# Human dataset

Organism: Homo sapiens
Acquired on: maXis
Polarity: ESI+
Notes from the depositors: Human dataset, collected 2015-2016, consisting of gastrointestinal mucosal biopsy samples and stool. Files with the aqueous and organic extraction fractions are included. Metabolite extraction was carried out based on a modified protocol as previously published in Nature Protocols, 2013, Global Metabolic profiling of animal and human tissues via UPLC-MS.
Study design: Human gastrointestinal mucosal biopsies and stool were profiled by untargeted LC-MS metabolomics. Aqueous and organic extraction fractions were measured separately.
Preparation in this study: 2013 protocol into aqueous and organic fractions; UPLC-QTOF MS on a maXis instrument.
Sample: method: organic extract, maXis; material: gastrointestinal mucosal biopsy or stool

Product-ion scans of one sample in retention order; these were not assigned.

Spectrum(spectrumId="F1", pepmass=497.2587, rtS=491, productMz=[497.2624, 494.3409, 483.2401, 462.2719, 442.1985, 441.2000, 435.4828, 429.9175, 420.0954, 364.0692, 361.2529, 335.0039, 325.2065, 322.3951, 322.3327, 322.2203, 314.1754, 260.1343, 257.0020, 255.0555, 208.9051, 198.0495, 184.0658, 180.9764, 163.0672, 146.0622, 98.9832, 98.0579], rel_int=[1000, 132, 102, 116, 162, 303, 125, 102, 123, 109, 105, 109, 105, 134, 396, 112, 102, 112, 107, 105, 107, 102, 397, 107, 127, 111, 109, 107])

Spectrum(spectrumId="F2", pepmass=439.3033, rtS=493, productMz=[437.2201, 365.2888, 358.2192, 354.1827, 327.0094, 310.1535, 247.0945, 229.0068, 213.9550, 211.2365, 207.0312, 203.0122, 199.0224, 191.0033, 186.9783, 185.0061, 184.0662, 170.9863, 169.0211, 163.0108, 155.0019, 141.0141, 140.0632, 136.9299, 124.9909, 112.9954, 109.0935, 95.0834], rel_int=[70, 66, 74, 75, 71, 61, 69, 58, 61, 57, 58, 58, 71, 65, 75, 72, 222, 58, 94, 121, 71, 109, 61, 61, 89, 1000, 113, 56])

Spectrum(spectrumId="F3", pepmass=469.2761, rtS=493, productMz=[469.2766, 467.3859, 387.2209, 363.1621, 344.2143, 343.2628, 343.2115, 313.1731, 307.1068, 279.0915, 260.1512, 244.9265, 241.9969, 241.0948, 238.9454, 234.1458, 227.0576, 223.9604, 223.1996, 222.0467, 190.9374, 184.0680, 182.0187, 181.0439, 172.0621, 151.0188, 150.0506, 147.1093], rel_int=[1000, 26, 28, 26, 55, 50, 555, 34, 26, 34, 34, 31, 26, 32, 31, 26, 26, 33, 27, 26, 26, 40, 33, 29, 28, 30, 27, 29])

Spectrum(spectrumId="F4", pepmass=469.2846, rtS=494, productMz=[469.2841, 421.1401, 399.2063, 371.1198, 368.3908, 344.2250, 344.1094, 343.2198, 320.1861, 318.2435, 276.9391, 228.0285, 224.0598, 223.0226, 222.0500, 216.0867, 209.2115, 208.0746, 204.1820, 204.0599, 184.0282, 165.1663, 156.9934, 151.1487, 149.0957, 138.9355, 114.0057, 91.0527], rel_int=[1000, 27, 28, 26, 29, 131, 25, 425, 25, 25, 28, 29, 32, 29, 29, 27, 36, 26, 25, 25, 26, 31, 25, 27, 25, 29, 25, 27])

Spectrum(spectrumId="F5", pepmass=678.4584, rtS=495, productMz=[678.4625, 495.3905, 378.3228, 341.2981, 185.0740, 184.0707], rel_int=[127, 113, 61, 53, 61, 1000])

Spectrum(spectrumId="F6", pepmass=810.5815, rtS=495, productMz=[810.5773, 808.5640, 626.5042, 625.5028, 185.0734, 184.0703, 146.9797], rel_int=[62, 68, 50, 66, 101, 1000, 125])

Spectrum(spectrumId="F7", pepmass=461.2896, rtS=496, productMz=[461.2889, 459.2644, 458.3520, 430.2717, 403.3258, 389.1297, 368.3156, 367.3087, 357.9525, 331.1574, 297.9536, 282.1056, 253.0073, 251.0004, 215.9545, 191.0996, 187.1034, 187.0056, 184.0721, 172.9890, 159.0066, 144.0847, 140.9926, 137.0925, 136.9286, 134.9791, 112.0568, 107.0843], rel_int=[1000, 189, 160, 114, 105, 101, 116, 116, 190, 109, 105, 153, 114, 107, 123, 121, 98, 105, 198, 107, 107, 112, 128, 98, 110, 160, 146, 119])

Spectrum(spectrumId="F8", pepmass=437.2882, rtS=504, productMz=[399.3125, 245.1474, 201.1590, 200.1515, 184.0686, 170.0235, 169.0202, 159.1140, 155.0073, 147.1166, 145.0953, 143.0826, 140.0601, 137.0885, 112.9967, 109.0985, 95.0802], rel_int=[57, 52, 41, 45, 105, 46, 865, 51, 51, 49, 54, 41, 67, 57, 1000, 69, 62])

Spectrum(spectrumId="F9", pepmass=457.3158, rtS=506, productMz=[457.3163, 420.3250, 394.1718, 370.2197, 362.1938, 360.3388, 355.2481, 342.2971, 327.9827, 326.0598, 316.6812, 306.9102, 305.9185, 301.2121, 276.1621, 235.0301, 234.2263, 225.9353, 211.1107, 200.0312, 193.1864, 184.0694, 151.1468, 141.0267, 139.1071, 123.0724, 112.1105, 108.0399], rel_int=[1000, 86, 58, 56, 52, 56, 53, 57, 64, 64, 59, 52, 53, 57, 52, 60, 63, 52, 58, 52, 55, 101, 56, 61, 72, 61, 60, 53])

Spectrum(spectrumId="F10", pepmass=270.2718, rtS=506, productMz=[270.2720, 258.1912, 253.1884, 252.2586, 248.9900, 234.8412, 212.2009, 212.1488, 196.1176, 188.9825, 187.0719, 178.0752, 177.1588, 160.8780, 159.0754, 158.1541, 145.1375, 145.0561, 144.1363, 142.0702, 131.1184, 112.1062, 107.0813, 102.0872, 100.0708, 97.0947, 72.0968, 61.9090], rel_int=[1000, 63, 38, 46, 38, 46, 43, 42, 39, 41, 44, 52, 49, 39, 39, 42, 60, 43, 47, 41, 40, 43, 37, 107, 43, 44, 38, 47])

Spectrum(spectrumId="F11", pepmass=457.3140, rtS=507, productMz=[457.3120, 427.1023, 391.2736, 343.2167, 341.2272, 273.0574, 243.9778, 237.1187, 231.0910, 226.9400, 224.0507, 218.0311, 211.0959, 208.0228, 191.9806, 191.1745, 191.0029, 187.0362, 183.0023, 180.9671, 176.9943, 175.1438, 174.1420, 167.0070, 137.0445, 136.9328, 113.9510, 109.0951], rel_int=[1000, 75, 71, 71, 71, 68, 67, 72, 82, 76, 83, 71, 67, 67, 78, 72, 88, 90, 73, 68, 71, 72, 67, 72, 79, 75, 68, 115])

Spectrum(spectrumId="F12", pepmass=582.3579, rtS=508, productMz=[477.3227, 411.3527, 410.3483, 399.3601, 398.3579, 397.3557, 184.0674, 173.0157, 155.0062, 98.9826], rel_int=[78, 52, 156, 47, 237, 1000, 66, 166, 174, 109])

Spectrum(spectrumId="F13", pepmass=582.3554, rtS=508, productMz=[477.3180, 411.3518, 410.3484, 399.3557, 398.3573, 397.3536, 173.0149, 155.0051, 98.9798], rel_int=[73, 49, 114, 59, 311, 1000, 208, 161, 56])

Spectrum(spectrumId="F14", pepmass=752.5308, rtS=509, productMz=[614.5365, 613.5326, 612.5126, 611.5169, 393.2838, 392.2777, 389.2923, 362.2635, 361.2626, 339.2749, 330.2624, 308.2877, 307.2861, 295.3054, 294.3038, 253.2817, 203.1752, 185.0695, 184.0669, 171.1102, 157.1174, 149.1292, 147.1127, 133.0949, 129.0532, 121.0964, 119.0813, 117.0658], rel_int=[120, 404, 120, 90, 167, 349, 96, 265, 1000, 94, 113, 132, 162, 88, 189, 96, 202, 139, 541, 101, 103, 93, 116, 146, 237, 174, 90, 117])

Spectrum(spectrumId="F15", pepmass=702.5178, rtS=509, productMz=[700.4298, 642.3610, 641.3541, 563.5259, 519.3735, 518.3702, 517.3660, 470.2632, 365.2508, 364.2518, 351.2372, 340.2788, 339.2775, 314.2690, 313.2645, 308.2789, 279.2560, 257.2408, 247.2264, 185.0695, 184.0677, 149.1285, 146.9785, 135.1131, 111.0725, 98.9827, 95.0804], rel_int=[79, 80, 175, 70, 79, 62, 346, 43, 106, 91, 52, 140, 683, 71, 156, 52, 114, 54, 52, 47, 1000, 52, 89, 79, 47, 48, 46])

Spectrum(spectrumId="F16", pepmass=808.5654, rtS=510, productMz=[808.5656, 750.4962, 749.4913, 626.5066, 625.5025, 603.5231, 185.0726, 184.0706, 146.9793], rel_int=[195, 55, 119, 67, 192, 64, 49, 1000, 310])

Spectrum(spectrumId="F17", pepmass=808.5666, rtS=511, productMz=[808.5675, 750.4976, 749.4939, 626.5056, 625.5057, 603.5200, 185.0739, 184.0705, 146.9801], rel_int=[158, 43, 116, 48, 171, 72, 55, 1000, 227])

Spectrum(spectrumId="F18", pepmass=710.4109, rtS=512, productMz=[527.4077, 526.4098, 525.4056, 511.3969, 354.2954, 341.3016, 307.0900, 272.1434, 267.2599, 259.1479, 203.1237, 197.0227, 194.1123, 185.1142, 185.0776, 184.0715, 173.0130, 171.0972, 155.0068, 153.0885, 144.0802, 135.0779, 126.0999, 125.0939, 109.0975, 97.0977], rel_int=[56, 342, 1000, 42, 48, 97, 40, 68, 69, 96, 179, 71, 43, 188, 43, 582, 54, 57, 68, 77, 40, 75, 49, 105, 93, 48])

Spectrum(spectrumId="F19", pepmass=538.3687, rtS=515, productMz=[505.3348, 504.3221, 479.3384, 477.3118, 399.3661, 398.3581, 397.3538, 367.3643, 366.3600, 339.2014, 321.3019, 305.2188, 289.7480, 283.0708, 216.0547, 211.0518, 184.0652, 173.0153, 98.9826], rel_int=[42, 66, 46, 87, 54, 281, 1000, 110, 243, 61, 52, 40, 41, 40, 60, 66, 57, 44, 61])

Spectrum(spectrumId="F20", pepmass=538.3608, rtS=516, productMz=[485.2265, 399.3513, 398.3540, 397.3492, 367.3599, 366.3551, 216.0518, 173.0132, 155.0033, 124.0108, 98.9776], rel_int=[53, 69, 395, 1000, 87, 290, 121, 43, 77, 55, 44])

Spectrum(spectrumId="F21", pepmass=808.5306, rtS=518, productMz=[808.5289, 751.4634, 750.4640, 749.4595, 627.4813, 626.4796, 625.4749, 604.4980, 603.4949, 467.2223, 265.2345, 185.0643, 184.0620, 147.9756, 146.9727], rel_int=[678, 46, 211, 449, 51, 229, 493, 111, 276, 51, 44, 48, 884, 41, 1000])

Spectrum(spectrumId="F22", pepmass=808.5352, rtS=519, productMz=[808.5342, 751.4695, 750.4680, 749.4640, 627.4848, 626.4816, 625.4805, 604.5023, 603.4983, 265.2384, 185.0659, 184.0631, 146.9736], rel_int=[551, 48, 195, 389, 54, 211, 579, 106, 247, 44, 52, 712, 1000])

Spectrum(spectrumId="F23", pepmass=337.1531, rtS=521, productMz=[225.0345, 213.0052, 198.9923, 196.9987, 193.0430, 188.9968, 185.0037, 184.9781, 181.0457, 179.0280, 179.0018, 174.9836, 172.9824, 170.9874, 169.0101, 168.9683, 167.0300, 166.9940, 165.0167, 164.9912, 157.0087, 156.9893, 154.9980, 152.9903, 151.0000, 142.9925, 142.9743, 138.9751], rel_int=[267, 174, 251, 169, 248, 422, 1000, 341, 262, 194, 229, 224, 292, 440, 269, 272, 221, 173, 339, 214, 191, 188, 331, 261, 258, 203, 218, 176])

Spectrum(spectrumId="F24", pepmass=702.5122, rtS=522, productMz=[564.5200, 563.5109, 561.5004, 506.3361, 504.3223, 438.2711, 406.3919, 392.2716, 365.2495, 364.2458, 340.3421, 340.2762, 339.2740, 337.2557, 314.2633, 313.2612, 311.2451, 279.2556, 266.2693, 265.2468, 264.2623, 229.0710, 197.8863, 184.0655, 155.0031, 150.9200, 135.1099, 124.9926], rel_int=[104, 172, 101, 62, 94, 59, 59, 74, 108, 209, 72, 169, 1000, 72, 70, 129, 67, 223, 82, 67, 109, 57, 59, 904, 84, 59, 125, 59])

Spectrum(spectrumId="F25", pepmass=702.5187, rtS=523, productMz=[564.5278, 563.5179, 562.5068, 365.2631, 364.2457, 341.2859, 340.2831, 339.2772, 315.2736, 314.2615, 313.2612, 311.2448, 308.2816, 285.9643, 284.2928, 279.2588, 267.2740, 266.2765, 265.2438, 264.2605, 247.2357, 247.2087, 185.0728, 184.0666, 165.1228, 121.0993, 111.1098, 95.0932], rel_int=[53, 224, 70, 82, 244, 57, 347, 1000, 59, 60, 265, 76, 56, 53, 49, 132, 95, 131, 80, 61, 51, 49, 128, 833, 84, 131, 53, 56])

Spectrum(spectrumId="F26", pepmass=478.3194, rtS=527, productMz=[478.3141, 475.3593, 443.2569, 392.3124, 341.2993, 339.2850, 337.3732, 337.2652, 335.2210, 304.1188, 288.2111, 279.9497, 259.1621, 215.0120, 207.0228, 203.1062, 176.9829, 159.0567, 157.0600, 153.0873, 143.1010, 137.1297, 137.0948, 124.9994, 123.0558, 119.0842, 112.1157, 95.0828], rel_int=[167, 186, 180, 172, 254, 1000, 191, 240, 169, 186, 238, 183, 186, 178, 167, 169, 197, 161, 183, 167, 172, 175, 188, 161, 180, 191, 161, 175])

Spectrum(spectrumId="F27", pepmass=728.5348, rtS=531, productMz=[672.3683, 671.3695, 588.5298, 587.5179, 548.3856, 547.3790, 393.2871, 392.2794, 390.2608, 366.2998, 341.2887, 340.2802, 339.2784, 338.2660, 337.2627, 263.2323, 185.0729, 184.0673, 149.1274, 135.1151, 133.0951, 125.1262, 124.9954, 121.0969, 111.1181], rel_int=[49, 114, 74, 72, 60, 202, 92, 126, 121, 42, 40, 68, 465, 146, 760, 52, 96, 1000, 52, 64, 43, 43, 48, 94, 52])

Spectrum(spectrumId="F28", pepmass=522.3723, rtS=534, productMz=[522.3724, 505.3634, 504.3609, 448.3357, 369.3784, 368.3755, 351.3687, 350.3645, 186.0088, 184.0660, 155.0058, 142.0205], rel_int=[147, 92, 145, 140, 47, 312, 351, 1000, 41, 157, 135, 46])

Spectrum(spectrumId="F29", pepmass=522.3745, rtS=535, productMz=[522.3741, 504.3640, 448.3395, 369.3781, 368.3752, 352.3735, 351.3705, 350.3663, 155.0060, 98.9841], rel_int=[185, 105, 100, 93, 362, 77, 307, 1000, 107, 42])

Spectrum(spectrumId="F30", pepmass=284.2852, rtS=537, productMz=[284.2858, 270.1556, 269.2155, 268.2510, 241.1507, 238.2365, 233.8937, 232.8680, 231.1628, 230.9271, 225.1492, 210.8780, 204.8692, 202.8590, 192.8671, 187.1063, 173.1330, 169.0951, 158.1516, 147.1143, 144.1376, 144.1209, 135.1126, 117.9638, 117.0684, 115.0502, 100.0723, 96.0862], rel_int=[1000, 127, 128, 89, 89, 89, 87, 89, 97, 106, 86, 160, 106, 225, 179, 149, 124, 87, 100, 89, 130, 98, 116, 124, 94, 101, 91, 94])

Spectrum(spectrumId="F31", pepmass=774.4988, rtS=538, productMz=[592.5136, 591.5146, 387.2771, 364.2474, 339.2793, 213.1054, 198.0869, 185.0701, 184.0677, 173.0746, 121.0952], rel_int=[56, 103, 46, 44, 71, 74, 45, 113, 1000, 57, 43])

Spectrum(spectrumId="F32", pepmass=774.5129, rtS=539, productMz=[772.5930, 630.5332, 591.5250, 375.2447, 364.2539, 339.2831, 274.0868, 266.2781, 186.0731, 185.0712, 184.0701, 173.0770, 155.0061], rel_int=[41, 43, 145, 63, 68, 105, 43, 56, 52, 76, 1000, 94, 55])

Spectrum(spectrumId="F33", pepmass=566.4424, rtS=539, productMz=[566.4465, 508.2303, 506.3813, 395.2159, 394.3826, 368.2258, 365.0440, 354.1884, 346.7462, 339.1526, 321.2318, 283.0950, 269.2162, 240.2291, 239.9304, 232.0404, 231.1662, 227.0414, 224.1098, 185.0729, 184.0702, 181.0173, 124.9965, 117.0648, 109.9877, 105.0679, 104.1054, 78.9290], rel_int=[997, 100, 208, 113, 105, 107, 103, 139, 115, 117, 103, 120, 108, 124, 98, 100, 117, 101, 113, 454, 1000, 100, 297, 107, 125, 98, 966, 107])

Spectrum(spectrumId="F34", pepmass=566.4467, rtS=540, productMz=[566.4459, 563.3059, 519.1713, 506.3550, 483.2693, 467.0349, 426.3499, 425.3583, 293.1097, 285.3047, 272.9846, 254.9062, 241.8907, 215.0891, 185.0718, 184.0702, 181.0274, 177.1136, 174.0531, 173.0240, 159.0276, 154.9854, 152.9530, 140.0697, 124.9982, 105.1082, 104.1059, 94.9207], rel_int=[618, 93, 77, 79, 89, 78, 104, 86, 74, 111, 74, 78, 93, 78, 77, 1000, 77, 99, 75, 114, 112, 93, 93, 86, 188, 90, 886, 103])

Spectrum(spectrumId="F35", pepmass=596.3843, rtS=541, productMz=[593.4628, 557.4196, 537.2659, 529.3751, 503.1195, 491.3417, 424.3751, 412.3774, 411.3791, 340.1872, 319.3398, 285.0362, 271.9314, 265.1368, 242.0360, 231.0042, 184.0961, 184.0705, 167.0550, 163.0686, 155.0111, 145.0631, 135.1153, 107.0418, 106.0529, 105.1133, 102.0666, 98.9836], rel_int=[113, 97, 92, 96, 94, 97, 205, 305, 1000, 96, 150, 97, 94, 105, 124, 94, 94, 269, 112, 96, 192, 116, 113, 100, 90, 103, 131, 158])

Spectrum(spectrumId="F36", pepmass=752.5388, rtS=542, productMz=[695.3712, 614.5452, 613.6074, 613.5392, 611.5318, 569.4099, 393.2867, 392.2808, 389.2922, 362.2672, 361.3163, 361.2659, 337.2630, 330.2702, 307.2911, 294.3031, 269.2231, 203.1763, 201.1631, 189.1584, 185.1276, 185.0704, 184.0695, 171.1179, 146.9769, 145.0970, 129.0509, 121.0991], rel_int=[120, 249, 99, 409, 113, 213, 99, 354, 101, 307, 111, 981, 117, 114, 178, 99, 173, 248, 121, 132, 134, 162, 1000, 96, 151, 97, 111, 101])

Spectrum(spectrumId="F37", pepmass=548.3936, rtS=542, productMz=[548.3953, 546.2814, 531.3829, 530.3788, 506.3394, 504.3299, 502.3178, 493.9764, 474.3577, 398.7777, 395.3940, 394.3935, 378.3928, 377.3882, 376.3848, 335.2156, 334.1583, 302.9751, 282.1167, 191.1150, 190.9988, 184.0651, 179.1357, 179.0426, 163.0058, 155.0080, 137.1267, 109.1016], rel_int=[293, 104, 174, 186, 110, 157, 107, 157, 120, 88, 227, 504, 184, 403, 1000, 87, 212, 99, 88, 116, 91, 268, 87, 86, 123, 113, 86, 92])

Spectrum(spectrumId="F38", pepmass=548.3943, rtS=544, productMz=[548.3950, 530.3878, 474.3615, 395.4002, 394.3948, 378.3875, 377.3890, 376.3851, 184.0681, 155.0057], rel_int=[335, 130, 170, 132, 292, 61, 219, 1000, 62, 76])

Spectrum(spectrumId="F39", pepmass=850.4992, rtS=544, productMz=[850.4976, 794.4448, 793.4390, 792.5670, 792.4316, 791.5607, 791.4263, 670.4508, 669.4515, 668.4429, 667.5312, 667.4376, 504.3363, 331.2076, 313.1985, 295.1873, 185.0719, 184.0700, 166.0607, 146.9804], rel_int=[239, 57, 126, 51, 141, 44, 263, 50, 130, 179, 40, 440, 64, 58, 64, 64, 134, 1000, 70, 66])

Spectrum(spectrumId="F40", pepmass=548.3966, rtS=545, productMz=[548.3959, 530.3864, 504.3390, 475.3611, 474.3602, 395.4008, 394.3965, 377.3902, 376.3867, 155.0073, 98.9835], rel_int=[248, 130, 56, 45, 74, 112, 382, 298, 1000, 82, 50])

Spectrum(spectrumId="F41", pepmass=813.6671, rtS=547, productMz=[810.5736, 754.4541, 753.4521, 630.4669, 629.4609, 185.0728, 184.0704, 146.9791], rel_int=[52, 60, 151, 83, 224, 50, 1000, 72])

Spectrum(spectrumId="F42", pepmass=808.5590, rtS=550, productMz=[808.5587, 753.4473, 751.4908, 750.4908, 749.4856, 629.4557, 626.5020, 625.4986, 604.5189, 603.5173, 185.0728, 184.0685, 146.9779], rel_int=[305, 52, 50, 119, 238, 83, 156, 268, 47, 144, 40, 1000, 467])

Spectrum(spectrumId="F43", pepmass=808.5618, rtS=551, productMz=[808.5593, 753.4455, 750.4916, 749.4883, 629.4576, 627.5057, 626.5053, 625.5002, 604.5209, 603.5171, 184.0687, 146.9783], rel_int=[310, 53, 92, 210, 115, 46, 118, 299, 56, 136, 1000, 424])

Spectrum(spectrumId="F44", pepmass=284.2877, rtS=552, productMz=[284.2882, 282.2256, 277.7807, 273.1555, 240.2214, 232.8532, 230.8656, 229.1503, 228.2216, 215.8844, 214.2130, 196.2018, 189.1635, 186.7763, 186.1737, 185.1310, 175.1437, 172.1661, 152.0308, 149.1295, 135.0791, 130.1246, 130.0127, 119.0813, 109.0613, 102.0898, 98.9746, 90.9342], rel_int=[1000, 39, 34, 37, 35, 34, 44, 39, 72, 57, 52, 36, 39, 33, 62, 37, 42, 37, 41, 68, 38, 58, 37, 34, 33, 109, 34, 37])

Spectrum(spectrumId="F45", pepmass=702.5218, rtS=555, productMz=[563.5199, 562.5050, 561.5015, 365.2553, 364.2530, 341.2925, 340.2809, 339.3433, 339.2791, 337.2557, 313.2640, 308.2841, 282.2745, 279.2599, 266.2759, 265.2482, 261.2601, 205.1834, 204.0830, 185.0717, 184.0678, 174.1397, 155.0623, 149.1258, 135.1150, 121.0966, 97.1003, 95.0831], rel_int=[220, 69, 96, 118, 318, 83, 386, 89, 934, 65, 146, 111, 65, 132, 109, 118, 62, 57, 73, 92, 1000, 60, 60, 71, 73, 80, 92, 115])

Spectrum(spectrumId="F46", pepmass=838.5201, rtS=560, productMz=[838.5223, 836.5804, 781.4623, 780.4561, 779.4500, 777.4352, 657.4678, 656.4699, 655.4633, 651.5150, 185.0682, 184.0658, 146.9789], rel_int=[117, 52, 55, 99, 159, 62, 75, 160, 306, 49, 78, 1000, 56])

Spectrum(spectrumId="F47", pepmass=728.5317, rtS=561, productMz=[591.5102, 588.5226, 587.5192, 393.2809, 392.2790, 340.2837, 339.2778, 338.2665, 337.2628, 310.3044, 308.2845, 307.2886, 294.3065, 184.0672, 151.1461, 149.1269, 137.1272, 135.1115, 123.1120, 121.0959, 107.0848], rel_int=[56, 64, 76, 74, 346, 88, 397, 181, 1000, 42, 69, 104, 127, 208, 56, 40, 46, 81, 75, 48, 53])

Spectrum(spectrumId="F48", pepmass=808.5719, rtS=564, productMz=[808.5714, 751.5040, 751.4417, 750.5012, 749.4981, 627.4496, 626.5121, 625.5089, 604.5292, 603.5262, 184.0716, 146.9806], rel_int=[622, 47, 74, 184, 393, 103, 225, 581, 100, 244, 589, 1000])

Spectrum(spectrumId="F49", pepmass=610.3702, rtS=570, productMz=[543.3485, 506.3428, 505.3315, 439.3715, 438.3658, 427.3831, 426.3743, 425.4193, 425.3718, 419.3122, 406.2045, 373.2891, 352.3430, 351.3467, 331.0426, 325.0665, 301.1205, 264.2448, 184.0624, 174.0161, 173.0125, 155.0010, 140.0619, 125.1301, 109.0983, 105.0248, 98.9807, 96.0836], rel_int=[62, 81, 89, 88, 211, 72, 551, 114, 1000, 68, 63, 57, 60, 64, 60, 57, 85, 108, 163, 60, 158, 100, 105, 73, 59, 62, 207, 61])

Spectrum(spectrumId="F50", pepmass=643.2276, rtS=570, productMz=[643.2269, 637.4319, 623.2537, 584.1887, 581.3110, 504.2953, 375.1360, 363.0916, 355.1441, 346.1114, 340.1492, 329.1446, 308.0768, 305.1463, 293.0980, 229.0881, 215.0297, 197.0232, 189.9895, 184.0759, 184.0545, 182.9977, 166.0376, 164.0561, 144.0615, 140.0553, 133.0530, 102.0578], rel_int=[1000, 29, 22, 24, 21, 22, 41, 24, 21, 21, 21, 25, 22, 25, 27, 21, 22, 24, 21, 26, 62, 25, 28, 24, 24, 31, 25, 21])

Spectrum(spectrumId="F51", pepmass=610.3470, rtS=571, productMz=[505.3131, 438.3489, 430.0887, 427.3586, 426.3593, 425.3560, 387.8882, 372.8789, 363.2393, 277.2566, 260.0224, 228.9257, 209.2112, 184.0545, 179.0345, 174.9912, 173.0042, 169.9819, 154.9936, 141.1516, 140.0506, 137.0606, 125.1250, 124.0734, 109.0912, 106.0379, 99.0761, 98.9721], rel_int=[65, 175, 43, 95, 350, 1000, 45, 45, 46, 50, 75, 44, 57, 135, 48, 43, 200, 43, 321, 43, 61, 52, 52, 47, 49, 61, 44, 57])
